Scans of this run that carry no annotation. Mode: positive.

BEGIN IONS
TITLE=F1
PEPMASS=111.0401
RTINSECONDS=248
88.0246 999
97.0266 588
100.0295 529
108.0582 152
END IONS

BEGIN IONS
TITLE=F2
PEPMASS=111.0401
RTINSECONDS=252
79.0185 938
82.0249 104
86.9963 88
88.0245 999
91.0304 83
96.9975 73
97.0289 701
99.0111 113
100.0356 219
111.0377 94
END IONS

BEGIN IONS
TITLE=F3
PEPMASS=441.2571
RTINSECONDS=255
87.0454 111
95.0552 118
103.0766 165
117.0961 115
133.0864 160
177.1269 179
271.9200 130
297.1858 140
433.4641 126
441.2542 999
END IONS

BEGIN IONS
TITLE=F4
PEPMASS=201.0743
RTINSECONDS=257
176.9824 113
183.1505 74
201.0728 999
END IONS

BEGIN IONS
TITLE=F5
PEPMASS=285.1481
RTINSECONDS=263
172.9533 82
190.9627 86
230.1240 91
239.1269 281
240.2329 984
241.2357 311
248.1290 411
256.0241 112
274.0365 223
276.1431 999
END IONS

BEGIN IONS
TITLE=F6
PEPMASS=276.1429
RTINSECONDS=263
172.9541 110
230.1201 331
238.0142 110
239.1242 494
240.2312 999
241.2349 86
248.1307 423
264.9965 138
274.0353 178
276.1414 868
END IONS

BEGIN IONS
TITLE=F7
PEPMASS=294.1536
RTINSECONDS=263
230.1201 413
239.1216 406
240.2337 946
241.2347 161
246.9896 156
248.1306 344
271.9263 167
274.0385 145
276.1412 999
286.1512 145
END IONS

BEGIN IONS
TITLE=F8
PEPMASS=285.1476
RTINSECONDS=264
222.2180 152
226.2095 166
227.9001 160
239.1218 172
240.2293 227
240.2600 152
246.9930 162
248.1277 716
276.1427 999
285.1464 195
END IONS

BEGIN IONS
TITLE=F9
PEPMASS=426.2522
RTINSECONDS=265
89.0628 109
103.0749 300
117.0911 129
133.0873 210
147.1039 116
177.1135 109
189.1258 93
423.7442 171
424.2575 108
426.2490 999
END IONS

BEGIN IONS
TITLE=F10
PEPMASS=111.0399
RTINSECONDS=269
88.0253 999
88.1101 250
100.0363 843
109.0365 874
END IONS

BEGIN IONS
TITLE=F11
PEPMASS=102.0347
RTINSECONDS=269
79.0309 215
84.9593 584
88.0240 999
97.0303 738
END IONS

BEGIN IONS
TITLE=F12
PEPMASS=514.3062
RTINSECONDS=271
89.0585 53
103.0760 237
117.0903 76
133.0880 61
177.1145 58
511.2927 89
511.7878 52
511.8190 107
512.3119 37
514.3028 999
END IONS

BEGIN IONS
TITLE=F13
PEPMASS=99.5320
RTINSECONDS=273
79.0185 312
87.0028 84
88.0243 999
96.0098 100
97.0293 304
97.9936 129
98.0309 96
END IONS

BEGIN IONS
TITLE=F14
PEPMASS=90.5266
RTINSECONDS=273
79.0186 182
88.0224 999
88.1031 157
END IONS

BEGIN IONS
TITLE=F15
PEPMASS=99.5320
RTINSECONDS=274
78.9053 216
79.0181 89
80.0219 188
81.0070 168
82.0098 210
88.0239 561
97.0085 183
97.0275 999
END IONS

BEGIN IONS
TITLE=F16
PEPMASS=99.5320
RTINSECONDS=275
79.0175 355
88.0238 999
88.0697 35
91.0270 233
97.0134 135
97.0295 659
97.9935 103
END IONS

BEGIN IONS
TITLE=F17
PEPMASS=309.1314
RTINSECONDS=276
140.0378 85
147.0632 70
172.9977 70
193.9448 91
205.9197 92
232.9414 91
251.9117 80
291.8947 80
307.1572 98
309.1295 999
END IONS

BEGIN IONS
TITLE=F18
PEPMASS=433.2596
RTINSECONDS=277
103.0744 78
117.0911 52
133.0879 106
147.1019 79
161.1122 57
177.1099 44
393.2313 32
430.2603 33
431.2592 113
433.2608 999
END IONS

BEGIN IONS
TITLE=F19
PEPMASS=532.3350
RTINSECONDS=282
89.0625 343
103.0763 999
117.0912 679
133.0849 463
147.1029 660
161.1185 304
177.1129 349
191.1266 282
530.2825 309
530.7833 391
END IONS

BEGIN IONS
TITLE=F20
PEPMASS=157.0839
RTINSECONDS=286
102.9726 119
115.9663 22
120.9752 61
124.9733 63
126.0451 69
133.9794 62
134.0543 66
135.9855 8
142.9853 213
157.0831 999
END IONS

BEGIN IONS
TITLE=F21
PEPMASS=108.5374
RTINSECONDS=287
86.9949 953
89.9639 689
91.8730 126
97.0326 999
END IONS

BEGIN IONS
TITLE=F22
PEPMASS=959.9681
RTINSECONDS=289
454.9462 153
534.3417 150
607.2623 210
668.1615 173
691.3912 160
695.6825 223
806.7192 178
807.2017 235
944.4770 245
959.9699 999
END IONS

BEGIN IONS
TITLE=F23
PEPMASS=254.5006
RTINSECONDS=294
184.1702 999
185.1732 197
211.0959 259
220.0989 374
234.9512 611
235.9520 171
239.1229 179
240.2348 771
248.1276 297
252.9618 374
END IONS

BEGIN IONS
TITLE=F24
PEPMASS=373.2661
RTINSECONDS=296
102.0898 333
184.1710 719
185.1694 149
240.2343 999
241.2383 236
278.0855 136
285.2886 97
359.3341 101
371.7160 106
373.2666 390
END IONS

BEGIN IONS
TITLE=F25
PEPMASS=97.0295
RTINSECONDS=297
78.9962 999
END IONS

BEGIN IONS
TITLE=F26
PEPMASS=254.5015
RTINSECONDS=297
133.0652 145
164.9283 129
184.1651 141
214.9263 196
216.9404 292
234.9522 999
235.9522 238
236.9485 311
236.9698 146
252.9622 775
END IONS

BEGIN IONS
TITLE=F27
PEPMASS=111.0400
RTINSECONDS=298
74.9754 762
79.0154 191
87.0045 999
88.0230 915
91.0290 946
92.9864 656
97.0292 854
100.0341 785
106.1034 122
END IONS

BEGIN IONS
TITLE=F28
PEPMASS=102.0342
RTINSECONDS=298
79.0164 327
84.9612 977
87.0573 51
88.0229 999
97.0289 384
100.0350 609
END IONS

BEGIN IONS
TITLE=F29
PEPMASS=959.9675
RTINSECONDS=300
386.4720 76
576.0898 86
605.9789 96
710.7036 82
759.6705 78
780.7048 99
797.6815 117
898.0759 102
899.6260 95
959.9619 999
END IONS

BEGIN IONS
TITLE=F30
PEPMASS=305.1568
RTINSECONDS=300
138.0725 50
149.0616 44
199.0927 46
227.1437 49
229.0338 47
235.9537 44
263.0073 45
267.9150 57
268.2629 94
305.1576 999
END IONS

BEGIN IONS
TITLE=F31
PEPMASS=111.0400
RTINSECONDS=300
74.9658 544
74.9773 604
88.0230 999
99.0134 850
99.8577 157
END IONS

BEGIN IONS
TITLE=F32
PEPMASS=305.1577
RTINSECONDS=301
184.2081 40
204.8732 39
208.1421 37
240.9000 38
268.2635 42
286.2758 41
297.9161 36
303.1512 41
303.1877 43
305.1558 999
END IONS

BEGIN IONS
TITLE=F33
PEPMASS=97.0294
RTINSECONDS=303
78.9951 999
97.0260 790
END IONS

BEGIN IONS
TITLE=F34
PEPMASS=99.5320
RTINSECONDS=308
79.0175 466
80.9924 223
88.0241 999
97.0289 503
END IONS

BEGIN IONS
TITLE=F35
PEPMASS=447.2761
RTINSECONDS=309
87.0800 40
103.0779 135
117.0927 122
147.1003 59
261.1065 30
271.9209 41
392.8091 34
444.7702 74
445.2615 40
447.2746 999
END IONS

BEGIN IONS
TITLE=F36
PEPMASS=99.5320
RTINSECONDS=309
79.0189 999
80.9962 273
88.0234 901
91.0279 310
97.0298 614
END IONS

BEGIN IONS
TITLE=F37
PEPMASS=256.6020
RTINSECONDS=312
116.9854 268
120.0973 274
135.0851 639
158.0413 261
160.0467 317
198.9325 281
224.1164 308
245.0956 504
245.2204 248
254.0992 999
END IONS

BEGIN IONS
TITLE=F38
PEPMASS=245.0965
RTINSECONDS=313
119.0865 664
158.0121 928
182.9957 677
185.0796 529
197.1909 477
204.0119 999
214.0708 677
222.0273 909
226.0114 400
237.0548 477
END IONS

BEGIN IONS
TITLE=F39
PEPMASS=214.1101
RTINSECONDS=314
95.0854 537
140.0054 696
174.9288 508
175.9290 454
176.0226 737
186.0081 893
194.9976 491
203.1442 872
204.0169 999
212.1154 708
END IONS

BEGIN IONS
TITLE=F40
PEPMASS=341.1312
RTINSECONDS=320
136.9254 69
154.9333 31
172.9435 122
190.9530 341
192.9522 44
208.9619 146
261.1733 30
305.1125 82
323.1159 101
341.1313 999
END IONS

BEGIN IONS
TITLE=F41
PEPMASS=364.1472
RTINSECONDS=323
154.9302 250
172.9424 411
190.9519 503
192.8779 246
208.9678 269
243.1360 154
264.9173 190
341.1318 991
341.2337 157
359.1396 999
END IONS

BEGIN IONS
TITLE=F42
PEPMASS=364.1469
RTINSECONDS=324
172.9447 254
190.9529 361
194.9254 159
208.9614 215
210.8904 187
264.9199 161
341.1311 999
344.8765 359
345.1249 236
359.1408 951
END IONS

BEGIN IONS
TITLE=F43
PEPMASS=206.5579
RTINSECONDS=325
105.0174 173
105.0334 999
106.0381 120
152.9529 188
179.0016 322
188.9740 235
193.9769 252
195.0479 444
197.0177 157
204.0617 165
END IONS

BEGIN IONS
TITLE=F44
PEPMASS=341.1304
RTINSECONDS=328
138.9357 101
154.9318 108
172.9448 276
190.9534 561
206.9921 93
208.9685 151
266.9849 78
328.9276 132
339.2489 163
341.1319 999
END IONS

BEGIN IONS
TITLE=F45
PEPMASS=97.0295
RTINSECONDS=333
78.9958 999
END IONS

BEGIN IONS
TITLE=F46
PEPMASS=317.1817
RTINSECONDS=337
136.9231 188
176.9031 294
213.8790 266
237.9006 192
246.9858 200
271.1609 999
278.9178 161
280.1540 186
299.9003 184
315.1773 178
END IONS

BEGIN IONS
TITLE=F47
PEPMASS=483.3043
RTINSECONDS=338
103.0755 38
117.0896 74
131.1089 46
177.1130 37
421.2199 35
428.8473 39
480.2950 68
480.7797 40
481.2908 237
483.3034 999
END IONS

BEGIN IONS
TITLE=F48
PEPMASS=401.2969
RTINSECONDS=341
102.0909 92
204.0444 45
240.2339 999
241.2347 126
250.1329 51
278.0747 67
311.9229 44
323.1367 83
370.9466 48
401.2938 537
END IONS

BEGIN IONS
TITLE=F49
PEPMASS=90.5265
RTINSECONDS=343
79.0203 255
81.5214 206
88.0247 999
END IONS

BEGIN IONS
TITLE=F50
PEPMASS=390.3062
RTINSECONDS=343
183.1715 44
212.2020 170
240.2332 999
241.2343 169
268.2632 159
269.2425 54
301.1516 54
302.8862 39
370.8766 58
390.3024 190
END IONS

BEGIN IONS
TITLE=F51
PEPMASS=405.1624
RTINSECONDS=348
243.1700 115
277.0101 107
328.9033 98
341.1847 84
343.1577 83
367.1476 151
385.1606 164
388.1719 91
399.7333 85
405.1605 999
END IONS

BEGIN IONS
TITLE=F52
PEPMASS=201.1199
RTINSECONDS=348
112.1141 421
170.9392 496
172.9670 999
182.9809 510
196.0597 931
END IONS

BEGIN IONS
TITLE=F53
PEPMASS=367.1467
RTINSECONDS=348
225.1544 146
241.1480 255
261.1765 213
269.1760 223
287.1883 491
305.2021 338
321.1259 203
323.2133 322
349.1394 203
367.1507 999
END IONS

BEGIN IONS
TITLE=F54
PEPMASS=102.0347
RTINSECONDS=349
84.9620 999
END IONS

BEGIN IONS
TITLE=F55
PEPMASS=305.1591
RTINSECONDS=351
109.0965 26
157.0837 13
212.2377 49
264.9459 36
280.0090 11
293.8935 32
295.0408 22
295.9173 40
303.0639 12
305.1577 999
END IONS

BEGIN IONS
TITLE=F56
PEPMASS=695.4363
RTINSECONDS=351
89.0624 34
133.0858 63
147.1015 75
206.1509 38
309.2795 38
692.4257 36
692.9543 108
693.4240 69
693.4594 73
695.4357 999
END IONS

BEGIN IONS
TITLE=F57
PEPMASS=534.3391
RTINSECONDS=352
89.0598 115
117.0914 78
161.1158 86
207.0555 86
226.9029 103
334.8494 76
531.3735 108
531.8531 80
532.3265 119
534.3363 999
END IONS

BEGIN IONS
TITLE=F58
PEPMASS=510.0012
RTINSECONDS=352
89.0603 488
117.0918 750
131.1058 318
133.0876 394
191.1263 275
245.1566 268
285.1722 289
321.9297 378
498.4922 639
507.4969 999
END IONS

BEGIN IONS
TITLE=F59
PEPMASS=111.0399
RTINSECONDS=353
74.9320 123
88.0235 999
97.0289 700
99.0115 158
99.0698 32
END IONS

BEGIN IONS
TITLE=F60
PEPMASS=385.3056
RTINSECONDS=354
134.0624 390
205.1634 370
258.1915 383
268.2617 536
284.2234 486
312.2167 999
314.8423 466
351.9688 396
360.2126 410
368.8755 503
END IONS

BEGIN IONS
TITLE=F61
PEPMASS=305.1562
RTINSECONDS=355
84.9929 50
177.0965 44
193.0483 31
234.0852 33
252.8668 32
276.1653 39
288.9183 36
302.2000 37
303.1789 40
305.1574 999
END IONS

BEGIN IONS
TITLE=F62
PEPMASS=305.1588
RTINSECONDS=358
181.1030 52
211.0775 39
234.1526 57
259.9031 40
267.9170 43
270.9090 38
289.0937 42
303.1908 41
303.2167 42
305.1572 999
END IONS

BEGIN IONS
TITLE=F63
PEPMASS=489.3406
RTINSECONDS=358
107.0693 167
117.0914 169
177.1182 144
283.8449 145
368.8773 139
373.2243 151
465.2427 146
487.3371 248
487.8014 198
489.3407 999
END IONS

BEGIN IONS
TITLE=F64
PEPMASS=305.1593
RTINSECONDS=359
109.0623 59
195.1163 58
202.1072 16
227.0972 21
263.0853 34
270.9374 33
271.9135 44
285.1433 37
303.1439 15
305.1561 999
END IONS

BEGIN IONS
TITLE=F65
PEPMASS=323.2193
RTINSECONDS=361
151.0476 122
233.8994 104
243.8472 114
251.0808 167
263.0602 156
277.1021 200
300.2155 105
303.1188 137
321.2567 143
323.2199 999
END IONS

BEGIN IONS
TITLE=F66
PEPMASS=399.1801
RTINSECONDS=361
142.9416 97
224.9294 58
225.1105 60
236.0899 55
246.1262 55
296.2941 129
326.8015 55
365.8216 60
397.2903 403
399.1783 999
END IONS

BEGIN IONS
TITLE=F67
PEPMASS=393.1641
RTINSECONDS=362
189.0960 698
241.1516 999
243.1633 830
251.9180 603
260.1662 603
297.2399 698
311.2161 608
331.2078 915
332.2151 624
385.6834 651
END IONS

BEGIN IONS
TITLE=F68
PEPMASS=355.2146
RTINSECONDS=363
107.0703 999
153.1904 225
167.0708 291
196.1364 225
261.2131 245
280.1644 293
294.2362 314
316.2416 245
329.1966 185
331.2438 185
END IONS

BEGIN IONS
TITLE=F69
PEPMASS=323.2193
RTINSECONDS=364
100.9952 27
171.0332 27
200.1168 33
225.9267 36
262.1248 31
272.8945 39
295.1144 37
307.8980 27
321.2416 64
323.2201 999
END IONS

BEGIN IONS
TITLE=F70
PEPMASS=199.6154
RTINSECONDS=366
93.0229 992
109.1068 999
139.1131 579
149.0212 186
151.0432 579
181.0469 353
191.1783 619
195.0710 133
195.0908 100
END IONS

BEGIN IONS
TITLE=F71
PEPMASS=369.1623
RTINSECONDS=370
136.9218 115
190.9568 236
208.9619 158
268.8829 117
322.3090 683
323.1296 101
323.3144 365
352.1592 237
367.3674 999
369.1624 907
END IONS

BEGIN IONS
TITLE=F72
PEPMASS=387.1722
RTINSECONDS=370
154.9317 107
190.9529 424
208.9675 193
268.2649 140
333.1500 181
368.8794 95
369.1627 999
370.1750 172
370.8810 156
387.1693 961
END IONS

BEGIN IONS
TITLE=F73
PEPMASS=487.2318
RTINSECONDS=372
292.9008 87
293.1374 49
334.8400 56
405.2549 67
407.2698 77
419.1714 58
453.9618 55
484.0224 52
485.2073 72
487.2321 999
END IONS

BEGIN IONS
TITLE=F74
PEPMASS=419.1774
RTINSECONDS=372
173.0543 125
196.0887 163
198.1093 167
241.0932 121
283.9903 188
308.8987 135
366.1698 173
383.1620 205
416.9812 159
419.1751 999
END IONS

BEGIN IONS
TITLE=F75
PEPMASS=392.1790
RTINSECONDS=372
174.9833 201
190.9578 482
260.9299 187
266.8879 183
272.1945 180
299.1584 210
344.8814 193
369.1620 500
372.1632 225
387.1681 999
END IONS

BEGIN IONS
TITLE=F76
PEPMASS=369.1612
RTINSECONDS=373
136.9215 64
190.9522 205
208.9602 69
322.3113 199
323.3140 106
333.1445 52
351.1515 101
352.1551 50
367.3708 441
369.1623 999
END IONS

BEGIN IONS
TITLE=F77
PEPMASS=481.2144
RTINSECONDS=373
251.0812 75
261.1741 80
287.1897 87
331.2154 109
349.2282 51
357.2304 53
375.2344 55
401.2519 81
419.2716 176
481.2154 999
END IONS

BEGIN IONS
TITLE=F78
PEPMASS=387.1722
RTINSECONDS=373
136.9208 136
154.9338 145
172.9473 128
190.9556 193
208.9666 185
268.2724 119
333.1483 136
369.1604 881
370.1712 174
387.1708 999
END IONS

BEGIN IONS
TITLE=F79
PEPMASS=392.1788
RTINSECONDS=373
201.1437 198
208.9627 287
272.8331 192
314.1905 222
364.8542 205
369.1649 554
373.1582 204
375.0304 224
387.1744 999
388.1772 195
END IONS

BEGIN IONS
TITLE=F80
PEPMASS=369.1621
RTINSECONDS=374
136.9229 167
172.9481 313
190.9538 333
221.9232 151
227.0055 177
283.2633 203
322.3165 526
323.3173 312
367.3680 764
369.1632 999
END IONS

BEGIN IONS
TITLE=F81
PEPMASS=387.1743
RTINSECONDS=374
136.9252 136
190.9523 290
271.1841 100
296.8456 103
314.8474 111
369.1625 999
370.1641 135
371.1953 96
385.3883 96
387.1700 640
END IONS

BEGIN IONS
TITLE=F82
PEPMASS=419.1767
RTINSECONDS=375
194.2017 647
227.2051 618
233.0690 999
242.8670 600
259.0021 653
266.8519 623
322.8924 600
339.8973 612
399.1884 607
403.8540 612
END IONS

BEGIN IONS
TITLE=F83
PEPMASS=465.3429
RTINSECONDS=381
117.0929 390
177.1117 415
227.2017 999
228.2054 587
251.0807 380
285.8248 360
329.6968 322
401.8460 366
446.8394 371
459.2076 330
END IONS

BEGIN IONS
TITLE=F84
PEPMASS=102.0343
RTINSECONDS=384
84.9605 999
90.5227 561
91.0271 147
97.0290 470
END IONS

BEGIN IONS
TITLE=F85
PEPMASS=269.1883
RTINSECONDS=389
95.0907 153
176.1134 159
198.1329 228
220.7937 161
229.7516 175
249.1768 999
257.1543 179
258.1797 587
264.1603 164
267.1223 139
END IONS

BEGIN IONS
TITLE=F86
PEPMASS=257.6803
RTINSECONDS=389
107.0497 442
135.0564 432
167.0940 401
180.1228 510
222.0922 572
232.1096 442
240.1693 427
248.8040 713
249.1760 999
256.1654 411
END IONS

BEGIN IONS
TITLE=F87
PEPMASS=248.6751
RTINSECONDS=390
132.9645 342
157.1297 319
203.9152 286
207.1360 549
239.7469 417
239.9318 408
240.1727 999
241.0914 391
241.1422 322
245.7521 296
END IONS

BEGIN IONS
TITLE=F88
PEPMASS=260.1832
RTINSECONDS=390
158.0799 153
161.0967 139
184.0661 139
207.1411 149
216.1451 199
240.1689 445
248.8097 224
249.1755 999
249.2857 154
258.1897 287
END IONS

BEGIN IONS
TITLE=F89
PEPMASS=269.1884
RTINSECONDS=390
147.1018 343
160.0876 239
162.0702 218
172.0663 246
189.1227 246
239.8100 278
248.7172 250
249.1742 999
258.1076 211
258.1813 324
END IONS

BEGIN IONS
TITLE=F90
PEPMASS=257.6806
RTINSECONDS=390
127.0361 418
127.0743 477
130.0591 645
159.0627 468
162.0151 369
170.9638 379
238.1483 433
240.1475 502
241.1748 541
249.1801 999
END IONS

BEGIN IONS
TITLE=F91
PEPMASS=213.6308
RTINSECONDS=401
97.0670 220
131.0007 293
149.0139 452
163.1483 191
167.0237 534
193.1163 999
193.9588 276
202.1238 467
202.9530 201
211.1267 407
END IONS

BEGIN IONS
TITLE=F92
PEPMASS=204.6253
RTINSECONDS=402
121.1003 108
125.0888 155
132.0432 138
147.0578 146
149.0115 631
150.9126 151
167.0225 999
191.1269 141
193.1176 608
202.1252 202
END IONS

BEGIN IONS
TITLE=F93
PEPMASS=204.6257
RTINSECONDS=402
97.0604 272
107.0835 343
131.0045 248
149.0146 469
167.0224 999
184.1459 425
185.0330 571
193.1181 781
195.9449 248
202.1230 306
END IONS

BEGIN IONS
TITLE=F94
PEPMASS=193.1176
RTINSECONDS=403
95.0824 626
97.1024 634
107.0879 856
123.1166 587
149.0044 999
164.9827 579
167.0290 666
174.9748 555
185.0336 650
190.9813 610
END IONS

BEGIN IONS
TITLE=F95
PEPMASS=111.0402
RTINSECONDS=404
85.8340 76
88.5281 420
97.0290 290
99.5317 999
108.5319 122
END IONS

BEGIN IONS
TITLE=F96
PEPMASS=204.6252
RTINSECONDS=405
95.0854 287
124.1153 299
131.0012 560
135.1192 211
149.0102 989
167.0235 999
179.0931 272
193.1137 254
196.1205 329
202.1253 242
END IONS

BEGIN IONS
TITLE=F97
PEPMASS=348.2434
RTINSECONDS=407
97.0991 190
130.9996 206
169.1605 194
265.8973 223
291.9034 264
294.1837 194
311.1872 701
311.2305 184
329.1982 832
348.2417 999
END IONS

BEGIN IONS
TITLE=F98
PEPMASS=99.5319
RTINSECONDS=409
81.0162 283
88.0219 999
97.0302 329
END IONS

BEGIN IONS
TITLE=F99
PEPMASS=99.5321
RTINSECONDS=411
79.0189 258
88.0244 999
97.0271 387
END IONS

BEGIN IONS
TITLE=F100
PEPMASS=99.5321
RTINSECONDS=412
79.0185 117
81.5212 417
87.5102 176
88.0232 999
88.5265 203
89.5617 136
90.5252 748
91.0303 205
97.5325 215
99.5325 599
END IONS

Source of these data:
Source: Homo sapiens
MS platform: maXis
Preparation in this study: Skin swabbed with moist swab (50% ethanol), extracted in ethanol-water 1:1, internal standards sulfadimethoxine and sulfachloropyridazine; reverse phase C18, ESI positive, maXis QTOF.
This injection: material: facial skin swab; method: C18 reverse phase, ESI positive, maXis; clinical group: healthy; extract: ethanol-water 1:1
Project: Shiseido skin samples
